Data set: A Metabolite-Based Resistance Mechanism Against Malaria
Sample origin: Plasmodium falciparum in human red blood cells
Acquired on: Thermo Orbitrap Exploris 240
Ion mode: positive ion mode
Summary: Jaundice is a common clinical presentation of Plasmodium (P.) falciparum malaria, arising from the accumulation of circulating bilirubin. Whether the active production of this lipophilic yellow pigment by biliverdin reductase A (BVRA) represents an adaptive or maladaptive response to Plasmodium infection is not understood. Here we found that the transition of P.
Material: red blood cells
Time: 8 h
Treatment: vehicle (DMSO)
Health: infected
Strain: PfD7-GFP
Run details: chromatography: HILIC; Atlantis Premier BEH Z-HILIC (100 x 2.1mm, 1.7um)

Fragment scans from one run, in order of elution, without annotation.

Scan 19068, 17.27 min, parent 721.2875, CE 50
- 859.2222|813
- 1064.3254|805
- 1082.5505|999
- 1978.6317|927

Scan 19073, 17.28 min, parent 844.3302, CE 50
- 654.3563|885
- 767.4414|999
- 807.4402|510
- 820.4974|488
- 842.7885|619

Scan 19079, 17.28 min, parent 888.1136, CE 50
- 110.0712|999
- 120.0811|400
- 129.1026|372
- 133.3068|165
- 228.4226|313
- 273.3824|167

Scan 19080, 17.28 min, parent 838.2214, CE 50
- 860.4907|811
- 2709.2898|964
- 4556.9937|999

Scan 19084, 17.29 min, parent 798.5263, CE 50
- 654.3571|737
- 767.4510|999

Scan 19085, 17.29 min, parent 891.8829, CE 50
- 654.3539|811
- 767.4478|999
- 795.4112|839
- 857.0883|854

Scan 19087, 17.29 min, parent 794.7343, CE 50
- 478.2249|861
- 496.1753|829
- 508.3391|999
- 557.3255|854
- 656.6758|870
- 712.5108|968

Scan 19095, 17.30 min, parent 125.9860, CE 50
- 48.3029|633
- 84.9593|805
- 108.0440|999

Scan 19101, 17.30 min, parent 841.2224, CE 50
- 400.1612|294
- 441.1928|203
- 466.2790|248
- 467.1884|294
- 484.2852|204
- 524.2507|230
- 538.2228|215
- 546.2604|240
- 553.3080|515
- 554.2840|205
- 607.3561|245
- 637.3348|353
- 654.3586|999
- 655.3587|292
- 656.3671|184
- 693.3817|202
- 732.4115|234
- 749.4451|260
- 750.4405|187
- 767.4446|858
- 768.4523|378
- 772.4250|330
- 772.9300|226
- 773.4375|218
- 791.4109|307
- 793.4393|171
- 813.4225|262
- 820.4776|364
- 821.4803|197
- 822.3819|183

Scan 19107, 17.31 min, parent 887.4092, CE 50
- 110.0709|999
- 120.0813|515
- 129.1024|393
- 154.0845|219

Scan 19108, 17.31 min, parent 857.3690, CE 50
- 843.1672|999

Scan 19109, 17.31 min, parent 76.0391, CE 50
- 57.1626|343
- 76.0395|999

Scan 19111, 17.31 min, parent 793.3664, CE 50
- 85.4744|814
- 87.2049|870
- 94.3383|984
- 154.6756|939
- 186.2124|999
- 191.8611|868
- 276.2017|990

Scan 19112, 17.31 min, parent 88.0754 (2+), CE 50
- 43.0178|289
- 44.6225|80
- 47.6480|80
- 53.1484|88
- 70.0650|545
- 70.8787|100
- 79.9723|84
- 88.0757|999
- 89.8931|95
- 134.8106|83
- 161.0222|90
- 173.0489|95

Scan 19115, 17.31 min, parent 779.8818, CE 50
- 733.2202|999

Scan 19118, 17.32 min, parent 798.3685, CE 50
- 767.4350|999
- 795.2109|943

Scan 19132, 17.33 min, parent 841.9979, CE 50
- 423.1913|269
- 425.2160|291
- 428.2470|233
- 441.1928|302
- 453.2173|181
- 466.2780|215
- 467.1834|443
- 484.2820|280
- 497.2057|251
- 513.2659|236
- 524.2498|299
- 533.7929|269
- 536.2934|323
- 542.2944|263
- 553.3078|548
- 555.2953|195
- 637.3331|349
- 638.3337|246
- 654.3644|870
- 655.3626|539
- 737.4033|311
- 749.4489|502
- 750.4250|372
- 767.4484|999
- 768.4503|560
- 772.9237|318
- 773.4319|385
- 820.4735|521
- 842.0008|328

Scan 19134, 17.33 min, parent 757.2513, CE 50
- 466.2738|639
- 538.2248|838
- 553.3150|736
- 595.3314|512
- 638.3448|554
- 654.3600|999
- 655.3472|619

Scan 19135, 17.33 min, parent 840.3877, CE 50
- 564.8714|543
- 614.5656|429
- 654.3572|999
- 701.0421|495
- 767.4470|984
- 838.7261|647

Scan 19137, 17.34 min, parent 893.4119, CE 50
- 467.1904|638
- 553.3185|529
- 585.3271|472
- 654.3528|881
- 767.4381|999
- 768.4434|523
- 877.4568|667

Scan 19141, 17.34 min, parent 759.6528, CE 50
- 654.3632|731
- 732.8801|999

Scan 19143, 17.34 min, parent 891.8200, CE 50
- 468.1961|319
- 553.3116|361
- 654.3573|543
- 655.3500|448
- 767.4440|999
- 772.4255|381
- 828.4535|351

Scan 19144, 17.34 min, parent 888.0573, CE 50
- 807.6147|999

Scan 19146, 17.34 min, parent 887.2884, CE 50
- 110.0713|999
- 120.0810|428
- 129.1025|433
- 175.2129|164

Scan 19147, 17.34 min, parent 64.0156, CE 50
- 47.9889|943
- 61.1740|999

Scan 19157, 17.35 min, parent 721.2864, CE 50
- 449.7382|878
- 553.1966|999
- 654.3501|959

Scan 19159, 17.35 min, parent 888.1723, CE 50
- 110.0713|999
- 120.0812|598
- 129.1030|667
- 136.0756|289
- 280.1828|300
- 618.2042|250
- 711.0839|254
- 800.0140|253

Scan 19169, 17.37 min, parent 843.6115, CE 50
- 441.1973|589
- 507.4688|603
- 654.3675|999
- 767.4417|829
- 772.9105|679

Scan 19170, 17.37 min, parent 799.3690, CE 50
- 524.2487|661
- 772.4218|999

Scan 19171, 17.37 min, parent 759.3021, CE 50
- 438.1583|923
- 457.7772|890
- 654.3660|999

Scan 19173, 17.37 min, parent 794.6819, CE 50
- 84.0814|772
- 106.8589|496
- 110.0711|999
- 112.9693|600
- 319.8264|559
- 363.9995|617

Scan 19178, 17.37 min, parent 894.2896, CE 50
- 467.1855|999
- 654.3590|883

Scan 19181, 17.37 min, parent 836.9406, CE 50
- 110.0712|999
- 120.0809|317
- 129.1021|538
- 323.6614|277
- 391.7650|260

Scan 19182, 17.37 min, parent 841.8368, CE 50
- 405.2232|247
- 417.2125|238
- 441.1915|240
- 445.2130|313
- 453.2227|283
- 458.2381|228
- 466.2756|253
- 467.1881|263
- 476.2651|232
- 484.2849|330
- 538.2303|295
- 553.3119|499
- 554.2997|381
- 593.3356|314
- 621.3480|330
- 627.3264|282
- 628.3215|289
- 637.3338|284
- 654.3596|999
- 655.3472|317
- 693.3997|291
- 696.3807|244
- 700.3873|327
- 726.3964|236
- 737.4016|230
- 749.4321|312
- 767.4476|716
- 768.4348|635
- 772.4209|272
- 795.4243|247
- 812.4346|329
- 828.4501|257
- 830.4293|232
- 839.4426|280

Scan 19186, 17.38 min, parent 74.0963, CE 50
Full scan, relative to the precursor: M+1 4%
- 46.0651|109
- 74.0964|999

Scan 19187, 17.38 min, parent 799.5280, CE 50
- 434.6200|422
- 492.1432|387
- 654.3531|572
- 681.3629|439
- 767.4446|999
- 768.4556|561

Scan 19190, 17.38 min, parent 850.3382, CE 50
- 553.3123|560
- 848.0034|999

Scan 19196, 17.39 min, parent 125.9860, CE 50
- 40.6093|401
- 41.4282|400
- 46.6212|470
- 49.5265|484
- 66.8713|448
- 94.8132|481
- 108.0441|999

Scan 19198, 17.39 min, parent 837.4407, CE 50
- 110.0716|999
- 269.1022|325
- 413.6674|342
- 790.4053|400

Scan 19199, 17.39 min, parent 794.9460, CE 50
- 414.7183|845
- 435.8743|674
- 442.9415|919
- 459.3933|796
- 485.8475|761
- 485.9481|796
- 513.0187|721
- 514.8066|788
- 515.6234|762
- 552.8100|908
- 577.8220|798
- 600.2853|791
- 628.4391|712
- 628.9449|811
- 659.0838|999
- 673.9814|669
- 727.6517|898
